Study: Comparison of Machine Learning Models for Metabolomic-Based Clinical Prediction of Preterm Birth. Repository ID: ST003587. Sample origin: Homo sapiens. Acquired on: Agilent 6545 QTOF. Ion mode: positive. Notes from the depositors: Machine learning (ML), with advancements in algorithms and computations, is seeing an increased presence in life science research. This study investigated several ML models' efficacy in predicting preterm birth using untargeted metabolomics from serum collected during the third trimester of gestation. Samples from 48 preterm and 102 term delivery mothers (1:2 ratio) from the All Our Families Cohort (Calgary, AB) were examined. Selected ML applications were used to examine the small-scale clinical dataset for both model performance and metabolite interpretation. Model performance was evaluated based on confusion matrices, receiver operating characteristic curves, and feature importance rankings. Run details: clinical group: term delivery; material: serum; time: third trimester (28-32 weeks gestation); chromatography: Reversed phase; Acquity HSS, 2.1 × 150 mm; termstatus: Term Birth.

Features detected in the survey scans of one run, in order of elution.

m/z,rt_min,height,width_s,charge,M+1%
927.547,5.10,9.6e2,14,-,-
267.994,5.10,3.7e2,5,-,-
237.109,5.10,3.2e2,4,-,-
211.094,5.11,5.0e2,8,-,-
384.203,5.11,4.3e2,2,-,-
984.581,5.11,3.9e2,10,-,-
189.089,5.12,6.9e2,3,-,-
145.070,5.12,6.6e2,6,-,-
934.551,5.12,3.7e2,14,-,-
232.985,5.12,1.1e3,6,-,-
158.002,5.12,3.7e2,1,-,-
880.017,5.12,2.9e2,11,-,-
774.453,5.12,2.8e2,5,-,-
207.063,5.13,8.0e2,4,-,-
991.086,5.14,2.8e2,3,-,-
984.082,5.14,5.9e2,13,-,-
107.951,5.14,3.1e2,3,-,-
109.101,5.15,9.1e2,4,-,-
97.968,5.15,3.4e2,3,-,-
251.088,5.16,5.3e2,3,-,-
313.160,5.17,3.1e2,3,-,-
269.099,5.18,8.5e2,3,-,-
287.146,5.18,4.3e2,17,-,-
235.094,5.18,3.6e2,5,-,-
239.126,5.18,2.8e2,2,-,-
848.833,5.18,2.7e2,5,-,-
291.112,5.18,5.2e2,12,-,-
990.086,5.18,3.1e2,9,2,123
991.583,5.19,2.5e2,1,-,-
150.090,5.19,5.4e2,7,-,-
91.006,5.19,5.2e2,91,-,-
123.057,5.19,3.9e2,3,-,-
943.988,5.19,3.5e2,4,-,-
240.121,5.20,3.7e2,2,-,-
553.318,5.20,3.3e2,3,-,-
267.156,5.21,6.5e2,3,-,-
164.104,5.21,6.3e2,3,-,-
406.215,5.21,4.3e2,3,-,-
436.258,5.21,3.9e2,6,-,-
212.063,5.21,3.4e2,2,-,-
210.065,5.22,8.4e2,4,-,-
959.566,5.22,4.2e2,10,-,-
253.140,5.22,2.8e2,5,-,-
922.878,5.22,3.4e2,7,-,-
263.125,5.23,3.8e2,2,-,-
405.209,5.23,5.8e2,9,-,-
114.966,5.23,3.8e2,3,-,-
194.117,5.23,3.7e2,2,-,-
135.044,5.23,3.4e2,3,-,-
885.521,5.24,4.2e2,14,-,-
848.499,5.24,3.7e2,11,-,-
959.900,5.24,3.0e2,7,-,-
996.923,5.24,3.0e2,4,-,-
207.159,5.25,5.2e2,11,-,-
996.588,5.25,4.9e2,10,-,-
249.109,5.25,4.1e2,8,-,-
205.083,5.25,8.5e2,5,-,-
731.758,5.25,4.6e2,4,-,-
725.743,5.26,5.4e2,3,2,86
61.509,5.26,4.8e2,10,-,-
283.114,5.26,4.6e2,6,-,-
123.057,5.26,3.6e2,3,-,-
312.144,5.26,3.2e2,2,-,-
243.120,5.26,3.1e2,4,-,-
728.749,5.26,4.5e2,2,2,62
943.988,5.26,4.3e2,6,-,-
736.733,5.26,4.3e2,3,-,-
318.196,5.26,2.7e2,5,-,-
281.134,5.26,2.6e2,2,-,-
341.155,5.26,2.6e2,3,-,-
82.021,5.27,3.0e2,6,-,-
428.229,5.27,2.8e2,2,-,-
297.130,5.29,4.1e2,2,-,-
140.068,5.29,3.6e2,3,-,-
231.158,5.30,8.6e2,2,-,-
343.172,5.30,8.3e2,8,-,-
144.062,5.30,4.0e2,2,-,-
329.156,5.30,9.7e2,7,-,-
208.130,5.30,9.2e2,5,-,-
253.104,5.30,5.0e2,6,-,-
295.151,5.30,4.2e2,12,-,-
158.002,5.30,2.9e2,3,-,-
321.130,5.31,3.9e2,8,-,-
239.126,5.31,3.5e2,10,-,-
122.096,5.31,2.6e2,3,-,-
287.125,5.32,4.3e2,4,-,-
89.940,5.33,3.0e2,5,-,-
449.234,5.33,4.6e2,7,-,-
223.094,5.34,7.2e2,9,-,-
450.242,5.34,3.5e2,2,-,-
231.022,5.34,9.6e2,3,-,-
265.104,5.35,3.2e2,4,-,-
480.285,5.36,3.2e2,4,-,-
227.125,5.36,1.3e3,5,-,-
325.124,5.36,6.7e2,3,-,-
105.953,5.36,3.5e2,4,-,-
129.958,5.36,3.1e2,10,-,-
131.929,5.37,4.1e2,24,-,-
82.022,5.38,3.3e2,4,-,-
171.101,5.38,2.6e2,5,-,-
293.135,5.38,4.0e2,19,-,-
97.969,5.39,3.4e2,11,-,-
362.222,5.40,4.6e2,8,-,-
311.145,5.40,3.7e2,5,-,-
265.104,5.40,2.6e2,3,-,-
285.130,5.40,7.1e2,5,-,-
223.130,5.40,4.3e2,3,-,-
289.143,5.40,3.3e2,1,-,-
89.940,5.40,2.8e2,6,-,-
218.211,5.41,8.3e2,3,-,-
153.091,5.41,3.7e2,7,-,-
158.002,5.41,3.5e2,3,-,-
197.117,5.41,5.7e2,3,-,-
272.185,5.41,5.4e2,3,-,-
215.065,5.42,8.5e2,10,-,-
331.171,5.42,2.5e2,2,-,-
630.741,5.42,4.3e2,3,-,-
646.709,5.42,3.8e2,2,-,-
249.109,5.42,3.1e2,4,-,-
619.750,5.43,8.9e2,3,2,62
197.078,5.43,7.5e2,5,-,-
321.131,5.43,3.4e2,2,-,-
638.724,5.44,9.8e2,4,2,67
286.200,5.44,4.4e2,3,-,-
239.125,5.44,3.7e2,8,-,-
127.539,5.44,3.3e2,2,-,-
341.156,5.44,3.1e2,9,-,-
523.307,5.45,9.0e2,6,-,-
209.114,5.45,7.8e2,5,-,-
121.557,5.45,4.5e2,3,-,-
104.008,5.45,4.1e2,23,-,-
101.043,5.45,3.1e2,2,-,-
100.112,5.45,3.1e2,4,-,-
107.070,5.45,3.1e2,2,-,-
247.086,5.46,5.4e2,3,-,-
121.966,5.46,2.7e2,3,-,-
425.299,5.46,6.6e2,3,-,-
237.110,5.46,5.1e2,10,-,-
241.104,5.47,6.4e2,4,-,-
111.968,5.47,4.9e2,66,-,-
158.002,5.47,3.5e2,17,-,-
493.261,5.47,3.6e2,6,-,-
494.267,5.47,2.7e2,2,-,-
223.170,5.48,7.8e2,3,-,-
241.204,5.48,4.2e2,4,-,-
943.986,5.48,3.3e2,7,-,-
123.081,5.49,5.3e2,4,-,-
107.951,5.49,3.0e2,3,-,-
279.120,5.49,1.2e3,10,-,-
77.998,5.49,3.8e2,3,-,-
287.146,5.50,7.6e2,4,-,-
125.541,5.50,6.3e2,12,-,-
182.190,5.50,4.4e2,3,-,-
265.140,5.50,2.8e2,4,-,-
335.144,5.50,2.8e2,2,-,-
284.057,5.51,9.0e2,3,-,-
171.102,5.51,6.4e2,4,-,-
208.086,5.51,4.4e2,2,-,-
291.180,5.51,3.7e2,2,-,-
265.104,5.51,3.1e2,3,-,-
227.126,5.51,6.8e2,4,-,-
165.067,5.51,6.4e2,3,-,-
135.048,5.51,3.4e2,4,-,-
283.050,5.51,3.4e2,2,-,-
268.084,5.51,3.2e2,2,-,-
293.136,5.51,2.7e2,3,-,-
223.130,5.52,7.8e2,9,-,-
567.333,5.52,5.5e2,7,-,-
943.988,5.52,3.9e2,19,-,-
253.141,5.52,1.0e3,4,-,-
406.248,5.52,5.6e2,10,-,-
139.007,5.52,5.1e2,3,-,-
180.033,5.52,3.5e2,3,-,-
233.138,5.54,5.4e2,4,-,-
281.135,5.54,2.8e2,4,-,-
215.127,5.54,9.9e2,4,-,-
277.102,5.54,7.7e2,4,-,-
375.198,5.54,3.7e2,8,-,-
156.560,5.55,6.7e2,4,-,-
89.940,5.55,3.1e2,3,-,-
321.130,5.56,3.5e2,7,-,-
63.003,5.56,3.0e2,2,-,-
101.060,5.56,5.3e2,7,-,-
212.200,5.57,6.6e2,3,-,-
129.958,5.57,2.8e2,3,-,-
217.990,5.57,8.7e2,3,-,-
269.135,5.57,6.9e2,9,-,-
202.017,5.57,6.5e2,3,-,-
179.002,5.57,6.0e2,3,-,-
234.993,5.57,4.6e2,2,-,-
333.170,5.57,2.8e2,2,-,-
160.991,5.58,8.8e2,3,-,-
239.125,5.58,5.8e2,6,-,-
82.022,5.58,4.0e2,6,-,-
241.068,5.59,9.7e2,3,-,-
235.154,5.59,6.3e2,6,-,-
283.151,5.59,5.5e2,5,-,-
197.115,5.59,6.2e2,5,-,-
97.969,5.59,3.4e2,9,-,-
61.508,5.60,4.4e2,27,-,-
331.151,5.61,7.0e2,3,-,-
105.953,5.61,3.0e2,2,-,-
249.109,5.61,1.1e3,10,-,-
205.083,5.61,4.6e2,12,-,-
237.109,5.61,4.5e2,6,-,-
311.146,5.61,2.9e2,3,-,-
221.078,5.62,9.6e2,4,-,-
309.130,5.62,3.1e2,6,-,-
281.098,5.62,3.9e2,4,-,-
208.130,5.62,3.2e2,3,-,-
191.127,5.63,1.0e3,3,-,-
271.115,5.63,8.2e2,4,-,-
136.056,5.63,5.2e2,4,-,-
89.940,5.63,3.2e2,3,-,-
307.151,5.63,2.8e2,4,-,-
292.070,5.63,1.1e3,4,-,-
172.028,5.63,9.1e2,4,-,-
285.065,5.63,6.8e2,2,-,-
235.092,5.63,6.8e2,4,-,-
156.067,5.63,6.3e2,4,-,-
305.160,5.63,5.2e2,2,-,-
71.085,5.63,5.1e2,3,-,-
315.156,5.63,4.0e2,4,-,-
117.091,5.63,3.6e2,2,-,-
291.052,5.63,3.5e2,2,-,-
238.142,5.64,5.4e2,3,-,-
112.990,5.64,4.1e2,3,-,-
161.065,5.64,3.9e2,4,-,-
611.360,5.64,3.1e2,4,-,-
140.068,5.65,3.3e2,11,-,-
177.088,5.66,6.6e2,4,-,-
419.224,5.66,4.2e2,9,-,-
265.141,5.66,2.8e2,6,-,-
186.221,5.67,1.1e3,4,-,-
299.146,5.67,4.5e2,9,-,-
184.206,5.67,3.7e2,2,-,-
234.111,5.67,5.2e2,3,-,-
122.097,5.67,3.9e2,8,-,-
89.940,5.67,3.1e2,4,-,-
267.120,5.68,7.6e2,13,-,-
97.968,5.70,3.0e2,6,-,-
311.145,5.70,2.9e2,2,-,-
239.162,5.71,3.3e2,6,-,-
475.206,5.71,3.2e2,1,-,-
199.094,5.71,5.2e2,6,-,-
207.159,5.72,5.0e2,3,-,-
107.951,5.73,3.8e2,15,-,-
333.143,5.73,4.5e2,3,-,-
82.022,5.73,3.1e2,8,-,-
250.141,5.75,5.8e2,5,-,-
325.161,5.75,2.9e2,7,-,-
176.071,5.75,2.7e2,2,-,-
463.250,5.75,3.9e2,7,-,-
104.008,5.75,3.1e2,11,-,-
274.140,5.75,2.8e2,2,-,-
256.123,5.76,1.3e3,5,-,-
253.140,5.76,6.1e2,8,-,-
153.128,5.76,3.8e2,2,-,-
245.175,5.76,9.1e2,3,-,-
151.070,5.77,4.5e2,3,-,-
105.954,5.77,2.9e2,2,-,-
98.984,5.77,5.0e2,3,-,-
97.969,5.77,3.1e2,12,-,-
183.078,5.78,6.9e2,3,-,-
210.112,5.78,9.5e2,3,-,-
310.200,5.78,6.0e2,5,-,-
89.940,5.79,3.3e2,5,-,-
357.187,5.79,7.5e2,7,-,-
538.327,5.79,3.2e2,5,-,-
332.211,5.80,5.5e2,6,-,-
238.142,5.81,6.9e2,3,-,-
249.109,5.82,8.0e2,4,-,-
241.141,5.82,5.9e2,5,-,-
314.232,5.82,4.1e2,2,-,-
300.216,5.82,3.5e2,2,-,-
265.140,5.82,3.1e2,8,-,-
290.044,5.83,1.0e3,6,-,-
327.177,5.83,4.2e2,5,-,-
136.556,5.83,3.7e2,5,-,-
112.991,5.83,7.1e2,5,-,-
274.140,5.83,3.7e2,3,-,-
237.146,5.83,3.4e2,4,-,-
507.276,5.83,3.2e2,6,-,-
309.130,5.83,2.9e2,4,-,-
71.085,5.84,1.3e3,5,-,-
156.068,5.84,1.3e3,6,-,-
324.134,5.84,6.9e2,4,-,-
107.966,5.84,6.9e2,12,-,-
155.038,5.84,6.4e2,3,-,-
117.091,5.84,5.9e2,3,-,-
202.614,5.84,5.4e2,3,-,-
156.051,5.84,4.9e2,5,-,-
279.073,5.84,3.7e2,2,-,-
217.088,5.84,3.4e2,2,-,-
337.124,5.84,3.3e2,4,-,-
251.089,5.84,2.9e2,2,-,-
202.113,5.84,1.2e3,4,-,-
297.172,5.84,1.1e3,3,2,45
313.148,5.84,1.1e3,3,-,-
297.062,5.84,9.7e2,4,-,-
307.157,5.84,9.6e2,3,-,-
321.122,5.84,9.3e2,3,-,-
419.194,5.84,8.8e2,3,-,-
223.049,5.84,7.8e2,3,-,-
217.589,5.84,6.1e2,3,-,-
332.120,5.84,6.0e2,3,-,-
360.057,5.84,5.0e2,5,-,-
327.142,5.84,4.4e2,4,-,-
245.047,5.84,4.2e2,2,-,-
456.140,5.84,3.8e2,3,-,-
281.097,5.85,1.3e3,4,-,-
425.211,5.85,1.2e3,3,-,-
229.075,5.85,8.7e2,4,-,-
219.089,5.85,8.4e2,3,-,-
403.228,5.85,6.3e2,4,-,-
140.068,5.85,5.0e2,9,-,-
331.617,5.85,4.7e2,3,-,-
263.057,5.85,4.7e2,3,-,-
345.157,5.85,3.6e2,2,-,-
533.186,5.85,3.4e2,2,-,-
90.976,5.85,3.2e2,2,-,-
187.004,5.85,3.2e2,4,-,-
333.037,5.85,2.9e2,2,-,-
161.065,5.86,9.2e2,5,-,-
186.004,5.86,3.4e2,4,-,-
203.112,5.86,3.2e2,2,-,-
377.047,5.86,3.1e2,3,-,-
265.052,5.86,3.0e2,4,-,-
259.102,5.86,4.2e2,3,-,-
279.120,5.86,4.0e2,5,-,-
350.027,5.86,3.1e2,4,-,-
336.086,5.86,3.0e2,1,-,-
375.234,5.87,9.7e2,9,-,-
285.065,5.87,6.3e2,8,-,-
237.109,5.87,5.8e2,6,-,-
239.125,5.88,1.2e3,6,-,-
207.099,5.88,8.9e2,15,-,-
223.093,5.88,3.2e2,3,-,-
265.104,5.88,5.6e2,5,-,-
329.192,5.88,4.3e2,7,-,-
253.103,5.88,3.5e2,4,-,-
245.114,5.88,3.0e2,3,-,-
581.349,5.89,7.7e2,8,-,-
156.138,5.91,6.0e2,4,-,-
465.248,5.91,5.9e2,4,-,-
96.960,5.91,3.2e2,3,-,-
374.214,5.93,2.9e2,3,-,-
229.141,5.93,5.1e2,4,-,-
179.104,5.93,4.7e2,5,-,-
233.078,5.94,1.1e3,3,-,-
273.167,5.94,5.4e2,3,-,-
420.264,5.95,3.2e2,6,-,-
61.508,5.96,4.8e2,6,-,-
625.375,5.96,5.4e2,8,-,-
289.141,5.96,3.1e2,2,-,-
223.130,5.97,5.9e2,5,-,-
327.176,5.97,3.6e2,4,-,-
89.940,5.97,2.6e2,4,-,-
287.182,5.97,4.5e2,5,-,-
195.099,5.98,9.4e2,4,-,-
293.136,5.98,2.6e2,3,-,-
139.112,5.98,4.8e2,3,-,-
219.097,5.98,3.4e2,3,-,-
97.969,5.98,3.1e2,3,-,-
209.079,5.99,4.9e2,4,-,-
509.274,5.99,3.6e2,1,-,-
271.150,6.00,7.7e2,6,-,-
144.139,6.00,7.4e2,4,-,-
310.200,6.00,4.6e2,3,-,-
243.157,6.00,1.3e3,6,-,-
237.146,6.00,4.0e2,5,-,-
129.958,6.00,3.5e2,5,-,-
283.152,6.00,3.2e2,6,-,-
89.939,6.02,2.5e2,2,-,-
288.216,6.02,1.2e3,3,-,-
78.997,6.03,3.9e2,15,-,-
177.007,6.03,3.3e2,8,-,-
280.019,6.03,3.1e2,2,-,-
295.151,6.04,7.3e2,6,-,-
346.194,6.04,3.5e2,5,-,-
464.290,6.04,3.5e2,7,-,-
281.135,6.05,4.9e2,6,-,-
237.109,6.05,3.8e2,7,-,-
181.122,6.06,8.8e2,4,-,-
321.130,6.06,2.7e2,2,-,-
325.160,6.07,3.0e2,2,-,-
223.093,6.07,3.6e2,3,-,-
313.161,6.08,8.2e2,4,-,-
368.209,6.08,4.0e2,7,-,-
235.130,6.08,4.2e2,9,-,-
293.135,6.09,2.7e2,3,-,-
285.101,6.09,9.3e2,3,-,-
143.054,6.09,7.1e2,4,-,-
317.193,6.09,3.8e2,2,-,-
215.059,6.10,3.3e2,2,-,-
301.073,6.10,4.7e2,3,-,-
309.129,6.10,4.5e2,7,-,-
251.125,6.11,5.7e2,11,-,-
237.146,6.12,6.2e2,4,-,-
239.162,6.12,4.5e2,4,-,-
